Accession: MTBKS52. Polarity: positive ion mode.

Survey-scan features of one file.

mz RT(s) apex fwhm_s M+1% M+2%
182.967 676 1.7e1 5 - -
637.147 677 3.1e1 7 - -
186.957 677 2.6e1 5 - -
130.971 677 2.0e1 8 - -
633.165 677 4.9e1 5 - -
412.183 677 3.0e1 5 - -
110.020 677 2.8e1 6 - -
636.162 677 2.1e1 6 - -
596.270 678 3.4e1 4 - -
130.007 678 1.5e1 2 - -
601.220 679 5.1e1 5 - -
128.952 679 2.0e1 5 - -
561.234 679 4.8e1 6 - -
543.282 679 1.7e1 6 - -
776.367 679 1.6e1 8 - -
635.159 680 6.1e1 3 - -
532.312 680 5.6e1 4 31 -
569.209 680 2.4e1 4 - -
560.345 680 3.7e1 3 - -
286.111 680 1.8e1 7 - -
186.963 681 2.5e1 4 - -
111.523 681 2.5e1 10 - -
568.189 681 2.6e1 3 - -
523.259 682 7.9e1 10 - -
261.216 682 5.7e1 10 - -
499.297 682 1.5e1 4 - -
158.003 682 2.6e1 7 - -
515.283 682 1.9e1 4 - -
560.338 683 5.8e1 4 - -
696.366 683 3.9e1 4 41 -
511.218 683 2.9e1 7 - -
355.256 683 2.8e1 9 - -
128.953 684 2.0e1 7 - -
732.259 684 1.5e1 6 - -
547.322 684 2.6e1 4 - -
115.970 684 2.4e1 9 - -
413.186 684 2.2e1 5 - -
260.204 684 1.5e1 3 - -
775.381 685 2.2e1 5 - -
561.138 685 6.7e1 5 - -
141.967 685 3.4e1 5 - -
467.098 685 3.3e1 3 - -
506.228 686 4.2e1 7 - -
702.309 686 3.7e1 5 - -
1031.414 686 3.2e1 5 - -
558.130 686 6.9e1 5 - -
500.243 686 6.5e1 3 - -
229.041 686 5.9e1 7 - -
471.110 686 4.9e1 3 - -
275.190 686 3.9e1 4 - -
1004.440 686 3.4e1 6 - -
370.148 686 2.7e1 4 - -
293.194 686 1.9e1 5 - -
473.123 686 1.8e1 5 - -
363.105 686 1.7e1 4 - -
1011.435 687 6.8e1 8 - -
563.140 687 4.7e1 7 - -
241.190 687 4.4e1 8 - -
532.181 687 2.8e1 5 - -
410.178 687 2.7e1 6 - -
956.486 688 6.1e1 3 - -
559.140 688 6.0e1 10 56 -
1036.365 688 3.2e1 4 - -
528.216 688 6.2e1 4 - -
529.212 688 5.5e1 8 - -
1066.341 688 2.1e1 7 - -
1062.314 688 1.9e1 6 - -
1033.398 689 2.4e1 3 - -
403.126 689 2.3e1 5 - -
1459.668 689 1.7e1 4 - -
528.209 689 6.0e1 5 - -
991.397 689 2.9e1 4 - -
957.499 689 2.6e1 4 - -
247.051 689 2.3e1 5 - -
527.741 689 2.1e1 4 - -
412.191 690 7.0e1 10 - -
467.104 690 3.1e1 4 - -
240.091 690 2.6e1 3 - -
561.149 690 5.9e1 5 - -
539.717 690 2.3e1 3 - -
507.239 691 6.2e1 12 - -
287.619 691 4.7e1 10 - -
413.191 691 4.2e1 3 - -
1027.499 691 2.7e1 8 - -
534.185 691 2.3e1 3 - -
278.615 691 1.8e1 4 - -
1046.463 691 4.7e1 5 62 -
548.262 691 4.6e1 5 - -
526.235 691 4.2e1 5 - -
1078.421 691 3.2e1 4 75 109
540.725 691 2.9e1 5 - -
1013.429 691 2.5e1 5 - -
1042.581 691 2.0e1 5 - -
577.189 691 1.9e1 8 - -
288.623 692 3.2e1 8 - -
522.534 692 3.1e1 6 - -
281.081 692 1.7e1 4 - -
336.248 692 6.9e1 7 - -
574.209 692 2.4e1 6 - -
289.615 692 1.8e1 5 - -
1045.471 692 1.4e1 5 - -
581.239 693 4.3e1 4 - -
141.959 693 2.0e1 4 - -
158.006 693 1.7e1 8 - -
1064.531 693 1.5e1 5 - -
158.965 693 4.7e1 4 - -
546.747 694 5.2e1 4 - -
523.874 694 2.6e1 4 - -
530.220 694 2.0e1 4 - -
545.749 694 7.0e1 5 - -
1058.546 694 7.0e1 3 - -
453.216 694 3.5e1 6 - -
1148.412 694 2.0e1 6 - -
553.245 695 5.1e1 8 - -
548.254 695 4.5e1 8 - -
804.391 695 3.2e1 4 - -
805.382 695 2.7e1 5 - -
423.250 695 2.4e1 4 - -
1152.409 695 2.3e1 5 - -
839.433 695 1.5e1 5 - -
571.204 695 6.3e1 9 50 45
545.238 695 5.4e1 4 - -
619.217 695 4.4e1 7 - -
431.166 695 4.1e1 3 - -
632.153 695 3.3e1 5 - -
801.376 695 3.3e1 7 - -
1087.480 695 3.0e1 4 - -
1115.479 695 2.4e1 5 - -
405.243 695 2.4e1 9 - -
544.247 696 8.5e1 7 66 -
515.287 696 7.7e1 7 - -
569.207 696 7.6e1 5 - -
635.159 696 7.5e1 9 36 47
1046.576 696 2.3e1 3 - -
243.207 696 7.5e1 6 - -
262.220 696 5.6e1 10 - -
311.021 696 3.4e1 5 - -
799.885 696 1.7e1 2 - -
355.265 697 6.4e1 4 - -
471.193 697 6.0e1 4 - -
601.217 697 5.4e1 7 - -
1085.458 697 2.7e1 4 - -
1083.451 697 2.7e1 4 - -
511.220 697 7.9e1 8 - -
543.745 697 7.3e1 8 - -
601.227 698 5.6e1 5 - -
596.271 698 4.6e1 3 - -
570.211 698 3.3e1 8 - -
617.197 698 3.1e1 8 - -
309.193 698 3.5e1 2 - -
597.270 699 7.2e1 9 - -
115.968 699 2.0e1 7 - -
651.178 700 1.5e1 3 - -
112.522 700 1.5e1 12 - -
158.962 700 5.2e1 16 - -
598.263 700 3.1e1 6 - -
139.992 701 3.4e1 10 - -
100.515 702 3.4e1 3 - -
110.024 703 2.4e1 9 - -
156.979 703 2.0e1 3 - -
158.006 705 2.7e1 11 - -
139.990 705 4.2e1 12 - -
141.962 705 3.8e1 8 - -
111.524 705 2.7e1 13 - -
143.962 706 2.7e1 4 - -
1103.703 706 1.9e1 6 - -
521.322 706 1.6e1 5 - -
1103.226 707 1.9e1 5 - -
140.999 707 1.7e1 5 - -
494.297 708 2.7e1 8 - -
524.264 708 3.8e1 5 - -
679.371 708 2.2e1 4 36 -
184.987 709 3.2e1 5 - -
140.995 710 1.7e1 3 - -
184.982 711 2.6e1 9 - -
366.356 711 1.7e1 8 - -
112.523 712 1.7e1 5 - -
498.319 712 3.3e1 9 - -
518.290 713 1.9e1 5 - -
253.041 713 3.5e1 5 - -
113.019 713 2.0e1 26 - -
529.222 714 6.8e1 5 33 -
139.993 714 4.1e1 6 - -
158.963 714 4.8e1 12 - -
563.152 714 2.1e1 4 - -
128.955 714 2.1e1 16 - -
158.003 714 1.9e1 5 - -
839.415 715 1.8e1 4 - -
141.965 715 4.2e1 7 - -
455.193 715 2.9e1 5 - -
465.231 715 2.7e1 5 - -
560.144 715 1.9e1 11 - -
433.209 716 5.8e1 10 - -
261.215 716 2.2e1 10 - -
140.998 717 2.1e1 6 - -
111.524 718 2.7e1 9 - -
434.215 718 1.5e1 2 - -
839.441 719 2.4e1 6 - -
839.422 719 2.7e1 12 - -
143.960 719 1.9e1 6 - -
677.327 721 2.7e1 7 - -
184.984 722 2.9e1 8 - -
445.289 723 2.3e1 8 - -
401.265 723 3.7e1 7 - -
357.247 723 3.5e1 8 - -
380.319 724 1.9e1 4 - -
110.022 725 2.9e1 20 - -
143.963 725 2.3e1 2 - -
402.271 725 1.6e1 3 - -
182.964 725 1.9e1 7 - -
436.257 726 4.4e1 9 - -
158.960 726 4.2e1 3 - -
130.010 726 1.5e1 7 - -
139.990 727 5.1e1 13 - -
262.137 727 2.7e1 5 - -
598.256 728 3.9e1 4 - -
337.254 728 3.8e1 5 - -
456.266 728 3.5e1 8 - -
595.202 728 1.9e1 5 - -
839.449 729 2.5e1 5 - -
276.624 729 1.6e1 4 - -
518.290 730 8.1e1 8 - -
297.132 730 3.3e1 3 - -
141.988 730 2.4e1 4 - -
158.003 730 2.2e1 10 - -
276.619 730 1.8e1 9 - -
520.313 730 1.5e1 5 - -
296.131 730 2.0e1 5 - -
277.173 731 6.1e1 6 - -
619.249 731 5.5e1 7 - -
113.967 731 3.0e1 10 - -
524.261 731 3.0e1 4 - -
158.964 732 4.7e1 8 - -
139.993 732 3.9e1 6 - -
519.291 732 2.3e1 7 - -
598.251 732 6.3e1 4 - -
596.219 732 1.7e1 4 - -
480.279 733 2.8e1 4 - -
679.375 733 1.8e1 5 - -
128.959 733 1.6e1 5 - -
110.021 734 2.3e1 10 - -
433.215 734 7.1e1 5 - -
143.961 734 2.5e1 5 - -
145.958 735 1.5e1 4 - -
433.209 736 7.3e1 11 - -
158.004 736 2.5e1 4 - -
415.201 737 6.6e1 8 27 -
140.994 738 2.1e1 7 - -
128.954 738 1.5e1 8 - -
158.008 738 2.1e1 3 - -
111.523 740 3.5e1 25 - -
115.970 740 2.7e1 40 - -
139.989 741 4.9e1 11 - -
113.969 742 3.6e1 41 - -
703.336 743 3.0e1 8 - -
165.988 743 1.6e1 8 - -
141.960 743 3.0e1 5 - -
158.965 744 3.5e1 9 - -
112.521 744 2.1e1 21 - -
336.245 744 1.8e1 4 - -
143.961 745 3.5e1 11 - -
839.440 745 2.5e1 7 - -
158.000 745 2.1e1 6 - -
137.971 745 1.7e1 5 - -
154.976 747 1.8e1 8 - -
115.972 747 2.5e1 7 - -
355.273 748 3.1e1 3 - -
539.287 748 3.8e1 6 - -
101.075 748 2.0e1 6 - -
111.526 749 3.6e1 7 - -
143.967 749 3.1e1 5 - -
182.965 750 2.9e1 4 - -
289.630 750 2.8e1 6 - -
525.340 750 2.4e1 3 - -
243.881 751 1.5e1 5 - -
544.296 751 3.9e1 5 - -
263.227 751 2.4e1 5 - -
158.005 751 2.1e1 8 - -
142.997 751 1.6e1 6 - -
337.265 752 1.8e1 5 - -
141.961 753 3.2e1 6 - -
100.511 753 3.1e1 7 - -
158.002 753 2.4e1 5 - -
143.959 755 3.1e1 5 - -
149.026 756 4.5e1 5 - -
140.999 756 2.4e1 4 - -
223.985 756 1.6e1 5 - -
301.134 757 2.7e1 3 - -
110.023 758 2.6e1 41 - -
115.972 758 2.9e1 4 - -
340.342 758 2.3e1 5 - -
141.977 759 4.2e1 5 - -
839.446 759 2.3e1 4 - -
184.985 759 4.4e1 40 - -
817.434 759 1.6e1 4 - -
839.423 760 3.2e1 23 - -
113.019 760 2.7e1 24 - -
145.956 761 1.5e1 4 - -
115.968 762 2.7e1 7 - -
243.883 762 1.7e1 4 - -
522.302 762 2.3e1 3 - -
112.521 763 2.4e1 13 - -
340.336 763 2.2e1 4 - -
158.963 763 3.9e1 8 - -
182.964 763 2.7e1 8 - -
840.446 764 1.5e1 4 - -
588.321 764 2.7e1 4 - -
141.960 765 3.3e1 4 - -
840.431 765 1.7e1 6 - -
622.319 765 1.6e1 4 - -
158.965 767 3.9e1 27 - -
140.998 768 2.7e1 6 - -
149.023 768 1.5e1 7 - -
100.514 769 4.5e1 37 - -
529.214 769 2.0e1 5 25 -
335.247 770 4.5e1 8 - -
158.002 770 1.6e1 20 - -
182.963 771 2.4e1 4 - -
489.234 771 5.4e1 8 - -
141.964 771 3.4e1 4 - -
336.244 771 1.5e1 5 - -
117.963 772 1.5e1 3 - -
111.524 772 4.0e1 29 - -
113.020 773 1.9e1 3 - -
143.965 774 3.8e1 6 - -
243.876 774 2.3e1 3 - -
143.961 775 3.5e1 9 - -
113.018 775 2.2e1 6 - -
709.401 775 1.5e1 9 - -
491.243 775 3.6e1 8 - -
112.524 775 1.8e1 5 - -
531.239 776 6.6e1 7 - -
509.258 777 8.2e1 7 - -
334.299 777 2.3e1 4 - -
840.442 777 1.8e1 5 - -
580.285 777 4.6e1 5 - -
503.249 778 3.3e1 6 - -
511.343 778 1.8e1 5 - -
510.315 778 6.5e1 6 - -
145.954 778 1.7e1 5 - -
720.302 779 1.8e1 3 - -
466.690 779 6.0e1 4 - -
340.347 779 4.3e1 4 - -
975.383 779 3.1e1 3 - -
623.334 779 2.6e1 5 - -
154.974 779 2.4e1 6 - -
892.458 780 5.0e1 6 - -
926.362 780 4.9e1 4 88 -
271.181 780 4.2e1 4 - -
547.278 780 3.0e1 4 - -
141.983 780 2.9e1 4 - -
789.339 780 2.8e1 4 - -
513.374 780 1.6e1 4 - -
271.076 780 6.5e1 8 - -
902.903 780 6.4e1 11 - -
892.474 780 4.8e1 8 - -
968.361 780 1.8e1 3 - -
829.380 781 3.7e1 8 47 -
467.186 781 3.5e1 5 - -
340.341 781 3.5e1 26 - -
464.699 781 3.0e1 5 - -
186.970 781 2.3e1 4 - -
145.956 781 1.7e1 3 - -
303.676 781 4.0e1 5 - -
839.428 782 2.9e1 8 60 -
590.360 782 1.6e1 4 - -
115.967 782 2.9e1 2 - -
165.988 783 2.0e1 4 - -
101.075 783 1.7e1 5 - -
533.368 783 5.0e1 7 - -
551.387 783 3.1e1 8 - -
182.961 783 2.7e1 5 - -
113.967 783 1.8e1 6 - -
425.274 783 1.5e1 3 - -
855.439 784 4.4e1 9 - -
714.424 784 2.8e1 7 - -
243.876 784 1.9e1 7 - -
903.411 784 5.7e1 4 - -
900.925 784 2.5e1 4 - -
609.330 784 1.5e1 5 - -
464.193 785 5.9e1 9 - -
926.358 785 5.3e1 7 - -
113.971 785 2.4e1 7 - -
667.366 785 2.3e1 4 - -
911.424 785 1.4e1 5 - -
694.410 785 5.4e1 8 - -
869.379 785 3.0e1 7 - -
977.374 785 2.4e1 5 - -
241.880 785 2.3e1 5 - -
876.452 785 1.9e1 3 - -
433.217 785 1.6e1 7 - -
271.181 786 6.6e1 7 - -
927.353 786 5.5e1 6 41 57
110.025 786 2.8e1 13 - -
100.016 786 2.1e1 9 - -
649.357 786 1.7e1 5 - -
143.963 786 3.5e1 6 - -
634.410 786 2.3e1 3 - -
261.210 787 2.5e1 7 - -
1029.273 787 2.1e1 5 - -
